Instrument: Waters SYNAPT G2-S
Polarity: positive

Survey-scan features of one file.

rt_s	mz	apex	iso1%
746	163.076	4.1e2	-
746	512.421	3.8e2	-
746	354.283	3.2e2	-
746	399.328	2.8e2	-
746	688.515	2.4e2	-
746	642.555	4.8e2	-
746	840.579	4.6e2	-
746	815.562	3.8e2	-
746	614.448	3.5e2	-
746	129.102	3.4e2	-
746	383.275	2.5e2	-
746	377.327	2.4e2	-
746	583.321	5.4e2	-
746	643.313	4.2e2	-
746	351.100	3.5e2	-
746	441.296	3.3e2	-
746	811.562	3.1e2	-
746	385.564	3.1e2	-
746	282.278	2.9e2	-
746	576.571	2.3e2	-
746	644.492	4.9e2	-
746	570.457	4.1e2	-
746	716.437	2.9e2	-
746	457.299	2.5e2	-
746	688.525	2.4e2	-
746	447.355	2.2e2	-
747	507.997	5.0e2	-
747	342.307	4.2e2	-
747	600.475	3.5e2	-
747	532.385	3.3e2	-
747	928.701	3.2e2	-
747	766.662	2.9e2	-
747	955.743	2.6e2	-
747	642.547	4.5e2	-
747	913.567	3.8e2	-
747	791.570	3.8e2	-
747	836.542	3.3e2	-
747	613.554	3.2e2	-
747	183.194	3.1e2	-
747	518.696	3.0e2	-
747	944.701	3.0e2	-
747	437.317	2.8e2	-
747	614.560	2.4e2	-
747	421.346	4.8e2	-
747	602.585	4.8e2	-
747	383.281	4.0e2	-
747	725.514	3.1e2	-
747	1023.360	2.8e2	-
747	901.703	2.3e2	-
747	493.388	4.9e2	-
747	350.253	4.6e2	-
747	109.102	3.0e2	-
747	716.521	2.8e2	-
747	400.305	2.6e2	-
747	345.245	2.5e2	-
747	577.370	2.2e2	-
748	930.746	4.3e2	-
748	444.333	4.2e2	-
748	261.127	3.5e2	-
748	963.797	3.5e2	-
748	379.306	3.3e2	-
748	885.553	3.0e2	-
748	622.342	5.4e2	-
748	301.141	4.9e2	-
748	512.414	4.5e2	-
748	335.278	3.2e2	-
748	425.325	2.2e2	-
748	810.552	5.6e2	-
748	316.285	3.1e2	-
748	427.210	3.1e2	-
748	583.326	2.8e2	-
748	577.303	2.8e2	-
749	892.540	2.8e2	-
749	241.236	2.5e2	-
749	151.098	2.4e2	-
749	632.561	4.3e2	-
749	443.333	4.2e2	-
749	343.297	3.3e2	-
749	514.375	2.7e2	-
749	399.358	2.6e2	-
749	167.154	2.4e2	-
749	771.607	4.9e2	-
749	321.241	3.2e2	-
749	686.544	2.8e2	-
749	327.233	2.3e2	-
749	413.267	2.2e2	-
749	385.293	2.2e2	-
750	579.535	5.8e2	50
750	325.273	3.5e2	-
750	482.404	3.4e2	-
750	767.536	3.0e2	-
750	643.565	2.8e2	-
750	615.493	2.8e2	-
750	633.326	2.4e2	-
751	841.582	3.6e2	-
751	443.184	3.3e2	-
751	928.731	3.2e2	-
751	385.065	5.8e2	-
751	350.257	4.6e2	-
751	593.337	4.2e2	-
751	933.541	3.5e2	-
751	413.296	3.0e2	-
751	488.356	2.7e2	-
751	611.344	4.3e2	-
751	928.716	4.2e2	-
751	551.504	3.2e2	-
751	604.322	2.9e2	-
751	910.720	2.5e2	-
751	493.390	4.0e2	-
751	407.339	3.9e2	-
751	854.578	3.8e2	-
751	600.455	3.4e2	-
751	604.603	3.2e2	-
751	591.495	3.2e2	-
751	570.457	3.1e2	-
751	419.316	2.9e2	-
751	258.279	2.2e2	-
752	279.231	5.1e2	-
752	941.697	3.7e2	-
752	187.145	3.0e2	-
752	565.317	2.4e2	-
752	567.324	2.2e2	-
752	722.505	5.0e2	49
752	953.727	4.1e2	-
752	400.254	3.5e2	-
752	909.545	2.7e2	-
752	473.344	2.6e2	-
752	296.296	2.5e2	-
752	900.676	2.4e2	-
752	657.564	2.2e2	-
752	329.316	4.2e2	-
752	885.544	3.6e2	-
752	441.300	3.6e2	-
752	371.325	3.5e2	-
752	453.280	3.2e2	-
752	765.640	3.0e2	-
752	429.317	2.7e2	-
752	688.156	2.6e2	-
752	140.002	2.6e2	-
752	399.326	2.2e2	-
753	768.130	5.2e2	-
753	769.119	4.1e2	-
753	628.603	4.0e2	-
753	336.131	3.3e2	-
753	570.420	3.2e2	-
753	791.575	2.4e2	-
753	443.338	2.4e2	-
753	304.298	3.7e2	-
753	381.251	3.5e2	-
753	433.329	2.7e2	-
753	321.239	2.5e2	-
753	927.525	2.5e2	-
753	771.602	5.7e2	-
753	350.254	5.6e2	-
753	124.087	4.4e2	-
753	841.574	4.3e2	-
753	912.733	3.8e2	-
753	928.742	3.4e2	-
753	927.685	2.4e2	-
753	643.563	3.9e2	-
753	657.577	3.9e2	-
753	282.280	3.8e2	-
753	614.484	3.5e2	-
753	354.285	3.2e2	-
753	945.717	2.6e2	-
753	285.243	2.5e2	-
754	621.324	5.5e2	-
754	513.368	4.5e2	-
754	170.130	3.9e2	-
754	679.488	2.7e2	-
754	653.541	2.2e2	-
754	810.561	4.4e2	-
754	467.371	4.3e2	-
754	909.709	4.2e2	-
754	578.526	3.2e2	-
754	327.234	2.8e2	-
754	602.587	5.6e2	52
754	722.499	5.1e2	-
754	941.709	5.0e2	-
754	611.349	3.9e2	-
754	702.508	3.6e2	-
754	622.335	3.4e2	-
754	640.585	3.4e2	-
754	523.354	2.5e2	-
754	666.638	2.4e2	-
754	170.097	2.4e2	-
755	369.124	4.0e2	-
755	909.550	3.8e2	-
755	635.454	3.3e2	-
755	385.291	2.8e2	-
755	583.323	2.7e2	-
755	887.561	2.7e2	-
755	953.733	2.4e2	-
755	236.167	2.4e2	-
755	556.441	5.3e2	-
755	415.319	4.2e2	-
755	576.572	2.8e2	-
755	793.671	2.5e2	-
756	342.308	3.9e2	-
756	702.531	3.5e2	-
756	767.535	3.4e2	-
756	889.576	3.1e2	-
756	943.719	2.5e2	-
756	865.575	2.3e2	-
757	797.624	3.8e2	-
757	943.699	3.1e2	-
757	619.315	2.6e2	-
757	642.555	5.3e2	-
757	598.335	4.2e2	-
757	228.230	3.3e2	-
757	329.316	3.2e2	-
757	840.561	3.1e2	-
757	183.194	2.9e2	-
757	615.497	2.7e2	-
757	766.535	4.6e2	-
757	715.528	4.6e2	-
757	812.551	4.3e2	-
757	651.532	3.6e2	-
757	910.722	3.2e2	-
757	304.299	2.7e2	-
757	589.481	2.3e2	-
757	388.393	2.3e2	-
758	301.285	5.3e2	-
758	393.310	4.3e2	-
758	499.355	3.5e2	-
758	688.148	2.7e2	-
758	255.233	2.7e2	-
758	937.749	2.5e2	-
758	526.432	2.3e2	-
758	933.540	5.3e2	-
758	926.692	4.1e2	-
758	228.233	4.0e2	-
758	603.314	3.8e2	-
758	952.708	3.3e2	-
758	273.181	2.3e2	-
758	669.538	3.3e2	-
758	791.572	2.9e2	-
758	325.213	2.9e2	-
758	342.311	2.5e2	-
758	321.240	2.4e2	-
758	614.445	2.3e2	-
758	546.392	5.2e2	-
758	385.065	4.9e2	50
758	913.566	4.6e2	-
758	788.543	4.5e2	-
758	468.388	3.7e2	-
758	294.241	2.5e2	-
759	487.210	5.6e2	-
759	467.296	4.1e2	-
759	841.575	3.7e2	-
759	487.205	4.7e2	-
759	593.344	3.9e2	-
759	913.747	3.6e2	-
759	768.661	3.2e2	-
759	926.707	3.0e2	-
759	605.474	2.7e2	-
759	790.585	2.3e2	-
760	688.516	3.1e2	-
761	369.297	4.9e2	-
761	133.086	3.4e2	-
761	768.109	2.5e2	-
761	367.334	4.6e2	-
761	413.293	4.5e2	-
761	738.621	3.8e2	-
761	621.327	3.5e2	-
761	601.515	2.9e2	-
761	631.493	2.8e2	-
761	912.577	2.8e2	-
761	473.323	2.3e2	-
761	393.303	5.0e2	-
761	815.563	4.5e2	-
761	570.458	4.0e2	-
761	963.795	3.1e2	-
761	547.403	3.1e2	-
761	415.319	3.1e2	-
761	666.639	3.0e2	-
761	746.561	2.4e2	-
761	1042.332	2.4e2	-
761	507.307	5.5e2	-
761	363.309	5.2e2	-
761	669.543	3.5e2	-
761	419.315	3.2e2	-
761	911.713	2.9e2	-
761	910.547	2.6e2	-
761	663.456	2.4e2	-
762	813.544	5.2e2	70
762	611.353	4.3e2	-
762	937.574	4.1e2	-
762	640.585	3.2e2	-
762	789.549	2.7e2	-
762	617.513	2.6e2	-
762	565.515	2.2e2	-
762	815.555	4.4e2	-
762	327.235	4.4e2	-
762	812.545	3.6e2	-
762	944.708	3.1e2	-
762	513.368	3.0e2	-
762	519.407	2.9e2	-
762	749.509	2.2e2	-
762	579.535	5.6e2	-
762	702.505	3.6e2	-
762	136.062	3.4e2	-
762	471.235	3.4e2	-
762	482.403	3.4e2	-
762	139.123	2.7e2	-
762	723.503	2.6e2	-
762	296.293	2.4e2	-
762	813.588	2.3e2	-
762	1023.377	2.2e2	-
762	885.710	4.1e2	-
762	790.540	3.5e2	-
762	372.343	3.4e2	-
762	331.223	3.3e2	-
762	644.493	2.9e2	-
762	651.537	2.8e2	-
762	325.215	2.6e2	-
762	388.393	2.6e2	-
762	590.587	2.3e2	-
763	603.589	3.3e2	-
763	284.295	4.8e2	-
763	928.700	3.6e2	-
763	961.771	3.3e2	-
763	685.516	3.1e2	-
763	227.127	2.6e2	-
763	887.568	2.6e2	-
763	499.353	2.2e2	-
764	955.755	3.2e2	-
764	688.158	2.6e2	-
764	912.569	5.3e2	-
764	787.595	3.0e2	-
764	578.526	4.8e2	-
764	441.301	4.4e2	-
764	415.324	3.3e2	-
764	953.726	3.3e2	-
764	183.194	3.1e2	-
764	342.307	3.1e2	-
764	952.721	2.8e2	-
764	567.321	2.6e2	-
764	635.450	2.3e2	-
765	927.694	5.1e2	-
765	576.570	3.0e2	-
765	407.335	3.0e2	-
765	883.703	2.9e2	-
765	722.504	4.4e2	-
765	384.332	4.1e2	-
765	773.523	2.8e2	-
765	901.692	2.6e2	-
765	776.569	3.2e2	-
765	385.237	2.8e2	-
765	969.711	2.5e2	-
765	354.285	2.3e2	-
765	551.330	5.3e2	-
765	943.708	4.7e2	-
765	913.738	3.6e2	-
765	607.555	3.4e2	-
765	351.255	3.4e2	-
765	927.530	3.2e2	-
765	898.605	2.9e2	-
765	467.299	2.4e2	-
765	942.688	2.3e2	-
766	632.561	5.5e2	-
766	689.498	5.2e2	-
766	887.557	4.7e2	-
766	508.002	3.9e2	-
766	787.580	3.5e2	-
766	761.587	2.8e2	-
766	265.253	2.4e2	-
766	817.575	2.3e2	-
766	928.735	4.4e2	-
766	343.295	3.5e2	-
766	937.567	3.4e2	-
766	959.711	3.2e2	-
766	929.699	2.5e2	-
766	580.323	2.3e2	-
766	531.235	5.8e2	-
766	611.346	4.5e2	-
766	925.703	4.4e2	-
766	909.553	3.0e2	-
766	413.286	2.7e2	-
766	511.679	2.3e2	-
766	947.800	2.3e2	-
766	912.735	5.4e2	-
766	228.232	3.9e2	-
766	392.345	3.9e2	-
766	927.540	3.4e2	-
766	788.539	3.3e2	-
766	124.965	2.3e2	-
767	598.488	3.6e2	-
767	953.738	3.5e2	-
767	241.237	3.2e2	-
767	526.433	3.1e2	-
767	408.365	2.8e2	-
767	515.261	2.8e2	-
767	329.316	4.0e2	-
767	935.731	3.2e2	-
767	331.223	2.9e2	-
767	170.129	4.9e2	-
767	955.754	4.3e2	-
767	854.593	2.4e2	-
768	512.411	3.1e2	-
